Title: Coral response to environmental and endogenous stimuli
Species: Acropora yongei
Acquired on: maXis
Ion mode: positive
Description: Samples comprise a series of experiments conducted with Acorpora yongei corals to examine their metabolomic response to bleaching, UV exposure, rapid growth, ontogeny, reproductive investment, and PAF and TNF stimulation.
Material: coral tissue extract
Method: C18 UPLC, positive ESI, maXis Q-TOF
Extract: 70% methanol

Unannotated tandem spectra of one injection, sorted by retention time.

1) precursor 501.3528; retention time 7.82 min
ProductMz,RA
499.3401,39.0
477.2299,46.8
459.3578,37.7
416.9009,55.9
416.7587,24.7
415.1920,39.0
410.8602,46.8
335.1605,23.4
319.1503,84.4
305.2089,83.2
301.1269,41.6
299.1995,70.1
294.8777,41.6
272.2903,49.4
200.9540,53.3
191.1405,74.1
178.1563,55.9
175.0699,79.2
163.1004,70.1
160.8159,20.8
159.0616,22.1
158.9727,68.8
158.9643,89.6
109.0626,68.8
102.0784,100.0

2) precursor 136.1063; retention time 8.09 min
ProductMz,RA
134.0970,13.2
133.0793,16.3
130.8229,8.7
122.0921,23.7
121.0887,100.0
120.0813,56.3
119.0728,16.6
107.0689,14.5
106.0626,14.7
103.0521,19.2
95.0731,15.5

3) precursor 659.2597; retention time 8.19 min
ProductMz,RA
657.4127,65.7
643.4210,62.9
642.3499,64.3
626.8486,74.3
618.3471,62.9
600.2256,60.0
575.3444,70.0
543.3460,70.0
536.5066,88.6
534.4848,62.9
513.3221,50.0
491.3289,55.7
483.3723,74.3
472.8546,57.2
465.3158,74.3
387.1626,82.9
387.0177,58.6
378.9053,67.1
373.9013,51.4
360.2514,58.6
321.9911,68.6
320.8850,50.0
300.9171,61.4
275.1161,54.3
273.1390,100.0
262.2574,64.3
261.0598,62.9
257.0335,75.7
253.1144,60.0
213.0887,77.2
190.0914,58.6
184.9814,67.1
173.1010,52.9
137.0622,57.2
107.9662,88.6
98.0989,68.6

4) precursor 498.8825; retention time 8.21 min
ProductMz,RA
497.3476,20.4
496.2809,16.1
459.1064,14.4
458.3435,12.6
445.3243,13.2
434.0183,11.5
431.2490,14.7
430.9184,11.5
419.0087,12.1
411.0500,14.1
407.3101,13.2
379.3074,14.1
364.2505,13.2
362.9471,20.4
361.2333,12.4
314.9053,14.9
264.9321,13.2
257.0967,14.1
232.9242,18.4
227.9519,17.2
226.9520,100.0
226.8082,15.2
221.0719,12.9
219.0942,15.8
213.0766,18.7
207.0654,14.7
201.0839,12.6
177.0941,13.5
175.0726,13.5
173.0927,17.0
167.1023,13.8
158.9637,58.1
155.0711,15.2
143.0700,17.2
116.0784,14.4
109.0231,12.4

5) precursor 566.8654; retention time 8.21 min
ProductMz,RA
564.3830,16.2
563.3622,11.0
549.3596,13.2
521.4511,11.3
505.3039,11.6
500.3637,14.6
498.3580,11.3
497.3145,12.7
495.3016,11.6
477.4084,16.2
467.3734,17.1
439.1205,13.8
433.2392,14.1
432.2993,18.5
406.3387,12.4
398.0331,17.1
379.2803,10.7
363.9239,11.8
362.9227,22.9
362.3008,16.2
347.8893,13.8
294.9430,14.9
293.2091,19.3
275.0494,13.8
264.0194,14.3
255.1284,19.3
251.1577,12.4
239.0478,13.2
233.1764,17.1
227.9505,15.4
226.9523,100.0
221.2529,13.8
207.0569,12.4
189.0908,11.6
158.9688,14.3
139.1152,12.7

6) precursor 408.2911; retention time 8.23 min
ProductMz,RA
406.4269,13.5
406.3306,12.3
381.2829,16.8
338.2465,16.8
281.1794,15.9
266.2294,14.1
266.1735,24.3
251.1795,26.0
250.2722,19.2
250.1736,100.0
248.1622,12.0
248.0199,12.0
247.0774,16.2
221.1777,40.4
221.1315,16.5
206.1463,51.5
196.1392,12.0
192.1291,12.9
179.1753,13.5
179.1246,19.8
178.1187,41.3
165.1040,15.3
164.1049,43.1
163.1335,14.7
159.1169,13.5
158.9663,16.5
151.0920,16.8
150.0883,14.4
139.1176,13.8
137.0809,53.3
136.0715,24.3
123.0627,17.1
122.0610,15.0
108.0404,13.8
95.0323,17.4
92.0604,16.5

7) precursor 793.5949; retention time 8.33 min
ProductMz,RA
775.4506,19.5
757.4178,17.8
697.8416,25.0
687.2569,21.2
660.6760,16.8
589.2120,17.8
482.1338,15.8
423.3012,15.8
409.2798,17.1
409.1840,17.1
408.3162,15.1
407.3021,24.0
407.2723,18.2
362.3004,31.5
334.3051,19.9
294.1606,16.8
272.9444,17.5
267.1687,16.1
250.2187,16.1
250.1742,100.0
249.1998,17.5
249.1719,18.8
248.1641,14.7
236.1733,18.5
233.1521,18.5
226.9515,16.8
223.1901,21.9
222.1815,28.8
221.1738,76.4
220.1659,15.1
206.1129,17.5
184.0727,39.7
178.1186,21.2
137.0875,18.8
136.0712,19.9
122.0563,19.5

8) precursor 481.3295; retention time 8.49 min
ProductMz,RA
479.3629,41.1
479.3237,31.1
464.3366,64.5
463.3421,24.4
461.3352,73.3
461.2540,52.2
422.7691,26.7
407.3062,55.6
359.2541,56.7
341.2398,80.0
296.8874,53.3
282.0578,20.0
281.0627,41.1
272.1165,100.0
257.0967,31.1
255.0776,46.7
236.1213,71.1
207.8251,21.1
185.0812,57.8
181.0181,40.0
175.0726,62.3
173.0613,64.5
167.9911,57.8
161.0482,58.9
158.9588,45.6
127.0378,64.5
125.0515,50.0

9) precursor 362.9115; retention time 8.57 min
ProductMz,RA
361.2548,12.9
361.1910,10.2
358.9704,18.7
344.2271,21.3
303.0878,22.7
253.0785,25.3
245.1069,16.4
237.0680,27.1
229.0070,24.4
226.9472,34.2
222.9905,12.0
195.1423,8.0
158.9606,100.0
149.0232,19.6
90.9769,29.3

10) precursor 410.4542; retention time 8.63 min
ProductMz,RA
389.1736,83.6
370.0434,61.2
363.1920,79.1
351.1975,61.2
319.1793,25.4
294.1439,100.0
275.1323,64.2
271.3163,67.1
237.1257,73.2
225.1720,25.4
218.0852,98.5
217.1193,52.2
214.2492,70.1
186.2230,80.6
184.0729,58.2
183.0348,53.7
171.8906,44.8
169.0428,64.2
151.0384,64.2

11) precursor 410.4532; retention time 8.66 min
ProductMz,RA
408.3022,41.4
373.7999,39.1
281.1823,57.5
214.2545,54.0
201.1711,44.8
186.2198,60.9
168.0760,47.1
161.9889,36.8
159.1418,65.5
159.1179,67.8
156.9975,44.8
151.0038,70.1
150.1222,50.6
149.0221,58.6
144.0618,54.0
139.0717,100.0
121.1016,79.3

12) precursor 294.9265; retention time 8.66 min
ProductMz,RA
293.1337,15.2
267.7184,6.4
265.0257,14.9
257.2719,9.6
257.1522,11.4
256.2617,100.0
252.9077,13.2
241.0331,14.9
238.2419,9.1
235.0946,13.7
226.9609,30.1
196.2087,17.5
158.9811,12.3
158.9623,60.5
158.0490,6.1
115.9689,14.6
111.1151,14.6
95.0826,15.8

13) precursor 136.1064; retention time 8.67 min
ProductMz,RA
134.0959,17.7
122.0902,18.1
121.0870,100.0
120.0798,42.1
119.9372,8.0
108.9358,10.6
107.0682,7.3
106.0663,21.4
105.0597,11.7
104.0463,10.1
95.0691,10.1
78.1132,9.2

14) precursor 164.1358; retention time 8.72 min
ProductMz,RA
164.1380,45.4
150.1224,16.0
149.1188,31.3
148.1112,25.8
136.1069,28.2
135.1024,100.0
134.0961,42.3
133.0768,13.2
121.0864,19.3
120.0921,16.0
120.0768,28.5
118.0659,18.4
111.1341,12.9
91.0531,11.7

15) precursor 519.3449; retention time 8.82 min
ProductMz,RA
517.3582,78.2
505.2727,38.4
501.3972,47.4
475.3618,100.0
467.3520,38.4
461.2326,61.5
452.3429,41.0
450.3262,51.3
448.3350,50.0
401.2559,56.4
395.2548,46.1
382.2707,56.4
373.2658,59.0
368.6623,64.1
363.2789,38.4
349.2679,57.7
347.2253,59.0
296.1335,43.6
292.1197,44.9
276.9605,56.4
266.1808,48.7
252.8733,47.4
251.1294,39.7
243.0988,69.2
234.1560,65.4
227.9606,64.1
226.9581,44.9
200.9598,44.9
195.0927,70.5
171.0747,82.0
159.0868,73.1
157.0576,66.7
147.1164,46.1
129.9819,53.8
122.0651,57.7
101.0776,61.5

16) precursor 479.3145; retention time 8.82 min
ProductMz,RA
477.3911,100.0
477.3607,31.2
477.3085,46.4
476.3090,33.0
457.2747,45.5
443.2632,42.8
435.3586,44.6
419.3511,30.3
415.3585,27.7
413.2521,54.4
409.1639,41.0
391.3159,53.6
360.9762,40.2
279.2372,34.8
275.1551,29.4
239.0940,41.0
236.0908,18.7
221.1138,31.2
203.1096,37.5
194.0877,34.8
191.1104,39.3
177.0823,47.3
177.0558,53.6
162.0955,33.9
157.0900,36.6
150.1054,30.3
133.0631,34.8
120.0899,37.5
109.0647,42.8

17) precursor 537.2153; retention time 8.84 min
ProductMz,RA
535.3505,15.8
530.1762,4.7
501.3120,5.0
473.3466,10.2
471.1367,4.9
407.2697,5.3
403.2711,5.4
402.2693,21.8
401.2614,100.0
380.2885,6.8
305.2437,5.3
277.0994,4.5
272.9244,5.0
263.9222,4.5
253.0947,4.6
249.1148,5.1
226.9581,4.6
225.0700,4.8
209.0690,5.3
207.1312,5.0
203.1044,4.6
201.9680,4.7
200.9494,13.0
197.1298,4.9
191.1817,6.3
191.0992,6.9
191.0744,4.6
167.0997,5.6
163.0368,5.4
158.9662,6.1
158.1017,6.9
155.0090,5.7
131.0504,6.6
129.0713,4.6
124.0475,7.3
115.0514,4.6

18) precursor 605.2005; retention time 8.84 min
ProductMz,RA
603.4057,22.0
602.4199,13.2
589.3759,12.9
576.4078,13.2
541.4534,15.3
539.3807,11.3
538.2443,11.3
535.3624,18.0
517.4139,12.4
488.8954,15.3
487.3301,15.3
471.2404,13.2
467.3386,16.7
447.3364,12.1
442.3372,14.5
403.9309,12.4
403.2686,20.4
402.2643,13.7
401.3671,14.2
401.2618,100.0
391.3234,11.6
376.3247,12.1
375.2136,18.0
346.1800,12.9
288.9240,11.6
288.0857,12.4
268.9672,12.4
259.1364,16.4
253.1010,19.4
240.9622,12.1
231.0568,12.4
226.9399,13.2
200.9480,24.2
191.0800,16.9
160.0420,12.4
152.9962,14.5

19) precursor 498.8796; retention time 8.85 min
ProductMz,RA
497.3339,28.2
496.8527,11.7
496.3709,14.1
478.3740,13.6
447.7953,14.6
432.3197,11.7
431.3116,14.4
417.2032,17.5
415.3014,11.2
415.2730,12.0
415.2081,11.0
403.3192,13.8
386.3278,13.6
349.2341,13.3
334.2975,14.4
308.1469,15.4
294.9358,23.8
237.0793,14.9
227.9565,11.7
226.9507,100.0
219.0960,12.0
204.1062,15.7
203.1095,14.6
201.0922,24.3
200.9455,11.7
181.0823,11.7
179.1112,14.4
175.1120,12.3
158.9615,30.5
149.0829,13.8
143.0628,15.4
142.0576,13.3
121.0633,13.3
114.9959,14.4
113.0641,14.1
87.0419,15.7

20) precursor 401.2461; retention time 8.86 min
ProductMz,RA
399.3216,48.9
399.2540,51.8
384.3249,36.8
383.3296,32.3
377.0095,13.5
342.1861,21.8
342.1603,36.8
305.2460,39.1
303.2715,39.1
287.2393,33.8
284.2654,39.8
257.2314,35.3
233.2256,25.5
215.1040,81.9
208.1068,51.1
178.0188,45.1
177.1342,60.9
177.0097,100.0
173.1350,49.6
171.0803,33.1
163.0119,29.3
161.1320,37.6
157.0355,24.8
149.1320,32.3
143.0894,48.1
133.1001,38.3
131.0326,43.6
123.0414,30.8

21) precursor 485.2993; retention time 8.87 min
ProductMz,RA
483.3526,33.1
467.3745,37.1
465.2386,21.2
456.0679,26.5
417.2842,27.1
415.2825,29.1
404.8127,41.1
402.2540,26.5
401.2592,23.8
396.2494,28.5
395.2398,31.8
366.9608,23.8
330.8253,27.1
311.1596,27.8
305.2474,100.0
296.1581,20.5
292.1985,43.0
287.2326,33.1
275.1095,37.7
261.0683,31.1
245.0768,27.1
243.0559,37.7
227.1266,33.1
225.0737,22.5
213.2573,28.5
209.0726,33.1
199.0679,45.7
197.1137,29.1
183.0673,39.7
177.0853,68.2
161.0966,27.8
158.9617,31.8
157.0879,33.1
149.0980,27.1
122.8671,34.4
90.9736,31.8

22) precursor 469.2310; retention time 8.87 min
ProductMz,RA
467.2455,10.1
435.2931,8.8
431.3161,10.6
402.2695,20.7
402.1662,8.0
401.2602,100.0
347.1852,11.7
307.7916,5.3
305.2430,23.9
277.2030,15.7
248.0581,12.8
246.9279,8.8
240.0772,11.4
233.0858,13.3
228.0904,9.0
226.9586,8.5
209.1158,15.4
209.0726,8.0
200.9510,14.9
199.1474,6.9
197.1416,14.6
183.1023,13.0
179.1011,14.9
174.9519,6.4
165.0505,16.0
151.1095,6.6
148.9546,9.8
145.0673,12.5
143.1108,4.5
131.0873,14.1
129.9868,8.0

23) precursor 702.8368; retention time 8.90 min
ProductMz,RA
655.4548,9.3
635.4081,13.0
633.4261,16.1
624.8621,10.6
611.4235,10.4
595.3549,12.4
585.3744,9.5
551.3686,9.7
543.8751,10.2
543.4203,9.3
519.3640,12.4
497.3290,11.7
495.3515,11.7
430.9131,11.3
423.2900,9.5
419.1564,12.4
415.2662,11.3
394.3027,10.4
391.3076,14.3
377.3071,9.9
366.9036,10.8
364.8822,9.3
362.9249,13.0
336.2664,9.3
329.0865,11.9
319.0268,14.8
298.8597,9.3
294.9418,10.4
277.1367,10.6
277.1102,11.5
259.1341,10.8
242.9256,9.3
226.9525,100.0
200.9461,11.3
184.0650,9.7
182.0697,11.5

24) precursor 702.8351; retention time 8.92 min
ProductMz,RA
657.4686,11.7
637.4968,10.5
637.4373,9.8
573.3318,12.9
565.4629,15.3
549.3610,11.2
497.3129,16.0
493.3691,10.3
486.3041,10.0
479.3553,15.6
431.9239,14.8
405.2212,9.6
403.3125,12.9
392.3056,11.5
380.9225,9.6
380.3090,10.3
363.9438,9.8
362.9200,31.8
362.1426,13.2
345.0858,9.3
337.0807,11.7
294.9321,22.7
285.0645,9.6
284.1412,12.7
281.1701,10.0
273.1193,11.7
228.9590,13.4
227.9522,11.7
226.9517,100.0
200.9546,14.4
176.9741,10.8
158.9651,11.2
156.9457,12.4
153.0533,17.0
147.0419,13.4
131.0098,16.7

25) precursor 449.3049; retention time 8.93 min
ProductMz,RA
447.2813,26.8
446.0885,20.6
443.3480,28.9
431.2293,48.5
391.2498,18.6
382.2910,40.2
381.2993,53.6
361.2077,38.1
312.8963,24.7
243.9503,46.4
226.9796,39.2
226.9496,38.1
225.0647,63.9
209.1129,62.9
192.1080,51.5
167.0950,22.7
167.0719,63.9
160.9779,43.3
158.9632,54.7
147.0637,39.2
145.0865,41.2
131.1010,49.5
129.9890,42.3
127.0762,69.1
107.9661,100.0
106.9512,57.7

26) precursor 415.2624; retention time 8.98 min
ProductMz,RA
413.3275,27.3
413.2848,13.9
412.0355,37.6
406.7163,13.9
394.6579,18.8
388.3535,24.2
353.3528,29.1
349.2719,24.8
287.0568,35.7
191.0252,94.5
185.2005,29.1
177.1486,27.3
177.0877,29.1
173.0259,55.1
160.9751,33.3
153.0949,33.3
151.1289,100.0
151.1093,27.3
150.1263,55.8
135.0749,23.0
128.0201,12.1
126.0622,25.4
125.0592,27.3
98.0672,30.9

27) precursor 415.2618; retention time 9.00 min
ProductMz,RA
413.3004,24.0
411.7967,13.2
411.4252,7.8
411.1225,10.3
398.2793,18.6
349.1822,15.2
329.2444,24.0
325.8264,21.6
306.2460,16.2
305.2333,45.6
287.2318,10.3
230.9329,22.5
213.1753,23.0
212.1595,26.5
192.0303,21.6
191.0635,10.8
191.0262,100.0
173.0160,25.0
172.0704,27.9
153.8541,19.1
151.1287,27.4
150.1261,51.9
129.0284,27.0
128.9470,13.2
127.0378,22.1
125.0612,50.0
110.0333,29.4
107.0477,19.6

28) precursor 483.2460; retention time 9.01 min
ProductMz,RA
481.2617,4.9
480.5399,3.2
449.3636,5.0
435.3542,3.6
425.3016,4.8
424.2393,5.0
418.9475,5.5
417.2810,10.2
417.1957,4.8
416.3648,4.7
416.2808,25.3
416.1090,3.2
415.9223,5.0
415.2783,100.0
413.2478,3.9
383.3179,4.1
271.1192,6.4
262.9178,5.7
243.1173,7.1
237.1499,6.7
208.9512,4.8
200.9484,4.2
193.0781,5.5
191.1185,4.6
191.0297,6.4
191.0220,7.1
187.0275,4.3
185.0703,8.6
179.0607,6.5
173.0743,4.8
163.0800,5.1
158.9587,6.0
147.0802,6.0
124.9335,4.9
109.0231,4.1
104.1031,6.5

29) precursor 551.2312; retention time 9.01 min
ProductMz,RA
549.4590,7.1
549.3732,4.4
548.4502,5.8
511.3388,3.8
509.3471,5.3
489.3696,5.8
487.3698,5.4
485.3026,4.7
470.8129,4.9
469.2812,4.8
455.3020,4.7
446.2345,3.8
419.3183,4.1
417.3319,6.6
417.2661,10.5
416.2787,21.4
415.2773,100.0
402.2090,4.5
392.3203,4.7
391.3236,8.0
363.3166,4.9
323.1162,4.2
283.2455,4.9
279.1540,5.4
278.1142,4.1
270.3006,5.5
230.9238,5.0
229.0676,5.7
226.9481,4.4
209.0691,6.4
185.0947,3.9
181.0770,4.2
158.9688,8.1
153.0898,5.6
129.0555,4.8
121.0645,5.9

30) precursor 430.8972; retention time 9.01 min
ProductMz,RA
429.3127,10.7
428.3060,8.7
404.3112,10.7
395.0014,6.6
393.3064,11.2
393.1880,16.1
363.1649,16.1
349.9487,6.3
296.1539,7.1
294.9392,11.7
291.2018,14.2
252.8669,11.2
233.0062,4.9
228.9545,9.8
226.9502,100.0
226.8561,6.6
226.1313,9.6
200.9484,12.0
189.0278,10.7
170.0921,19.9
164.1416,15.6
158.9624,88.0
138.0585,14.5

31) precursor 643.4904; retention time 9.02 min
ProductMz,RA
641.4356,7.3
641.3842,7.1
606.4567,8.0
585.3439,8.6
527.4534,7.9
520.5045,18.5
519.4961,72.2
518.4910,86.8
502.4977,15.3
501.4824,69.3
500.4836,100.0
496.3251,7.3
461.3606,7.7
439.1328,7.4
346.3023,7.9
334.3178,10.7
315.1101,7.4
294.2800,6.8
285.1915,7.0
282.2683,6.8
281.2698,7.3
280.2607,22.8
264.9385,8.0
263.2559,20.2
262.2512,100.0
256.1211,7.3
245.2223,13.1
226.9460,8.8
158.9625,6.8
147.1127,7.9
138.0258,7.3
137.1281,6.8
126.0320,15.8
109.0023,7.9
105.0719,8.2
95.0924,10.1

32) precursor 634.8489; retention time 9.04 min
ProductMz,RA
633.2370,17.4
633.1505,13.3
632.4457,18.5
631.5204,12.7
615.4464,13.0
565.4101,13.3
545.4211,18.2
544.8867,13.0
503.3827,15.2
499.3279,13.0
483.2625,13.8
456.3607,12.2
422.3237,12.7
415.2819,14.9
404.3318,16.6
381.3066,13.0
373.2047,12.4
365.9127,13.8
362.9171,15.5
341.2034,14.4
328.1841,14.9
315.0894,14.9
294.9329,13.8
265.1171,17.4
238.0460,12.7
227.9639,14.4
226.9505,100.0
218.1381,26.2
200.9487,15.7
179.0982,19.1
167.0254,13.8
155.0663,13.3
139.1107,12.2
125.0116,24.3
120.0878,15.7
113.0559,15.2

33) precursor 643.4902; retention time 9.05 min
ProductMz,RA
641.3978,4.6
625.4941,3.3
521.4969,5.5
520.5001,13.9
519.4936,39.9
518.5850,3.3
518.4920,100.0
516.2429,3.5
502.4935,3.2
501.4907,19.2
500.5565,4.1
500.4802,57.5
446.4241,3.8
409.1601,3.5
370.2576,3.2
334.3053,5.5
332.2888,3.7
329.2448,3.2
306.2816,3.4
281.2669,7.4
280.2606,12.5
263.2528,8.1
262.2520,37.7
253.0855,3.4
245.2290,6.5
158.9574,3.5
153.1220,3.8
138.0306,4.2
137.1273,3.3
135.0448,4.1
135.0008,3.7
126.0270,7.5
124.1186,3.9
111.1152,3.3
109.1015,5.4
97.1000,3.4

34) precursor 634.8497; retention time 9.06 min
ProductMz,RA
633.1425,10.8
632.4249,14.6
631.4151,17.6
631.3701,11.6
579.2120,12.8
571.2170,11.1
565.4667,12.3
557.4125,10.8
534.3782,10.8
526.3530,11.3
502.9048,15.6
502.3292,11.6
500.3430,16.6
498.8996,16.6
442.2584,11.6
430.9116,31.2
362.9187,16.8
356.2053,13.8
347.1105,10.1
317.2762,11.1
315.1564,14.6
313.2091,10.8
294.9400,16.3
293.8810,12.6
289.1443,14.1
259.1368,12.1
257.1065,13.3
244.0960,14.1
227.9638,10.1
226.9498,100.0
220.9364,10.3
218.9088,12.6
200.9373,14.1
184.0701,11.3
158.9614,13.3
145.0863,12.1

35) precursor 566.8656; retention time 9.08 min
ProductMz,RA
564.3743,14.1
550.3535,13.4
549.3828,13.7
500.3636,14.7
500.3290,35.5
499.3353,58.2
499.2024,20.1
483.3536,12.8
475.3407,16.6
465.3232,19.8
430.2740,18.5
429.3086,21.7
427.2863,38.3
392.3282,12.5
379.1058,15.3
352.2570,15.6
294.9496,17.2
271.1684,14.7
250.1400,17.9
241.0705,17.2
227.1350,20.8
226.9499,100.0
221.1610,18.2
218.1202,12.5
209.0404,20.4
201.1092,17.6
193.1185,16.6
184.0726,20.8
183.8189,19.2
183.1046,19.8
169.0788,13.4
165.0608,17.6
158.9637,27.8
144.9351,16.9
135.0793,13.7
111.0837,23.3

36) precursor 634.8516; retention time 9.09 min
ProductMz,RA
633.1910,16.0
632.4399,17.2
631.4445,25.2
601.3948,16.6
587.4451,16.9
534.4329,25.6
511.9015,19.2
499.3411,26.8
499.2951,17.2
493.3192,16.6
482.3216,16.3
478.3176,16.0
469.2985,18.8
459.2769,14.7
428.2907,15.0
362.9299,14.1
347.1806,17.2
331.1757,14.4
329.2444,18.2
294.9405,17.9
290.1500,21.1
281.1126,20.8
255.0934,20.8
226.9495,100.0
222.0854,14.4
211.1143,19.2
203.1039,17.2
201.1233,19.2
192.1075,14.7
191.1131,22.4
169.0762,17.9
161.0936,18.2
158.9612,14.4
155.0909,15.0
151.0700,18.2
129.9910,15.6

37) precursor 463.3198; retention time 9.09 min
ProductMz,RA
461.4293,59.1
461.3427,65.2
460.3142,72.8
457.1160,28.8
455.4679,57.6
454.9839,48.5
447.3327,60.6
445.3355,47.0
428.9626,100.0
425.3265,57.6
402.2093,65.2
393.2079,65.2
329.2013,51.5
325.1013,25.8
303.1821,86.4
300.8303,59.1
265.2660,42.5
256.2742,48.5
252.1681,89.4
240.1000,95.5
237.0826,72.8
233.1461,69.7
223.0951,63.6
201.0924,63.6
201.0219,59.1
175.1069,65.2
150.1273,97.0
131.0825,62.1
107.9639,57.6

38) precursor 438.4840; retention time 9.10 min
ProductMz,RA
436.7925,21.1
436.7634,20.4
436.4265,18.4
436.3434,25.2
435.8737,21.1
434.1636,17.0
423.2318,23.1
393.1922,35.4
371.1785,36.7
357.1486,25.2
300.3541,32.0
242.2841,100.0
217.1031,53.1
214.2508,26.5
199.0903,56.4
189.1401,30.6
181.0784,59.2
163.0756,97.3
157.0822,36.1
155.0711,25.2
153.0915,99.3
153.0530,50.3
151.0676,31.3
150.0323,27.2
139.0730,36.7
135.0829,42.9
135.0430,28.6
125.0909,48.3
123.1184,42.2
121.0626,40.1
113.1298,38.8
111.0817,29.3
111.0377,40.8
107.0952,34.0
107.0468,34.0
95.0789,22.5

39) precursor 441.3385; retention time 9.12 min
ProductMz,RA
439.5080,100.0
439.4565,8.6
438.5025,55.2
438.0558,9.3
371.1637,8.6
310.1819,11.5
242.2895,11.8
218.1096,9.4
217.1088,16.7
200.1044,10.0
199.0961,65.1
181.0854,31.2
163.0755,39.6
157.0850,26.8
154.0932,9.3
153.0921,75.4
147.0762,9.9
145.0650,12.6
139.0741,15.1
137.0971,12.9
137.0562,9.9
136.0898,12.4
135.0803,62.8
125.0930,14.7
123.0771,9.3
123.0396,9.6
121.0688,10.2
117.0713,26.0
111.0817,17.1
109.1027,10.8
107.0861,30.5
107.0533,12.8
97.0631,17.7
95.0511,11.6
93.0727,9.4
91.0546,10.0

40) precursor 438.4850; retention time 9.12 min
ProductMz,RA
379.2048,27.4
378.9220,16.3
277.1740,13.7
271.3240,13.0
270.3152,19.3
242.2906,25.5
231.1308,14.1
217.1021,28.5
214.2559,19.3
212.2361,15.2
199.0953,100.0
186.2187,18.9
181.0842,57.4
175.0893,24.4
163.0757,85.2
159.0851,22.6
157.0858,37.0
153.0925,73.3
150.0915,16.7
145.0677,16.3
141.1656,16.3
140.0847,20.7
139.0728,57.4
137.0556,21.1
135.0793,88.5
125.0967,16.3
125.0655,19.6
121.0674,25.2
119.0894,15.5
117.0696,20.0
115.0585,23.0
111.0793,21.1
109.0620,40.7
107.0839,43.3
93.0681,14.1
91.0555,19.6
